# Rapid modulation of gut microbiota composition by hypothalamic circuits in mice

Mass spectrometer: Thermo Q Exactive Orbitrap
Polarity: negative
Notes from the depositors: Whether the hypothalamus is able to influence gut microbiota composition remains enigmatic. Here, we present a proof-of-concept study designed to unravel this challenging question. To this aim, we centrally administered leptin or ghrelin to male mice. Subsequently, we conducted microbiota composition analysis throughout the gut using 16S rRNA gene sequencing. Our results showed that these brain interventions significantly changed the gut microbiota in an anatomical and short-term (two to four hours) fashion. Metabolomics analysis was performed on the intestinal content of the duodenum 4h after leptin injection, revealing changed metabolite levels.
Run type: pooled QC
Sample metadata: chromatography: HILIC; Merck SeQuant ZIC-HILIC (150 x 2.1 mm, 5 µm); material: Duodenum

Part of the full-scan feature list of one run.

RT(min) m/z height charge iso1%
9.49 83.026 2.5e5 - -
9.49 161.877 2.3e5 - -
9.49 162.835 2.2e5 - -
9.49 141.869 2.1e5 - -
9.49 223.086 2.0e5 - -
9.49 102.958 1.6e5 - -
9.49 459.246 1.5e5 - -
9.49 361.091 1.3e5 - -
9.49 180.901 7.8e4 - -
9.49 219.909 6.4e4 - -
9.49 162.006 5.1e4 - -
9.49 194.104 4.4e4 - -
9.54 136.864 4.1e5 - -
9.54 291.066 2.5e5 - -
9.54 512.268 2.5e5 - -
9.54 415.220 2.1e5 - -
9.54 299.098 2.0e5 - -
9.54 66.010 2.0e5 - -
9.54 170.834 1.2e5 - -
9.54 444.246 1.1e5 - -
9.54 279.098 1.0e5 - -
9.54 119.948 8.8e4 - -
9.54 244.986 7.8e4 - -
9.54 104.955 6.6e4 - -
9.54 197.982 6.2e4 - -
9.54 171.067 5.9e4 - -
9.54 163.874 5.9e4 - -
9.54 124.016 5.5e4 - -
9.54 189.078 5.3e4 - -
9.54 138.032 4.8e4 - -
9.54 90.985 4.7e4 - -
9.54 143.995 4.1e4 - -
9.60 86.000 5.0e5 - -
9.60 254.015 3.1e5 - -
9.60 144.993 2.1e5 - -
9.60 135.972 1.6e5 - -
9.60 212.929 1.6e5 - -
9.60 310.902 1.3e5 - -
9.60 91.013 1.2e5 - -
9.60 170.872 1.2e5 - -
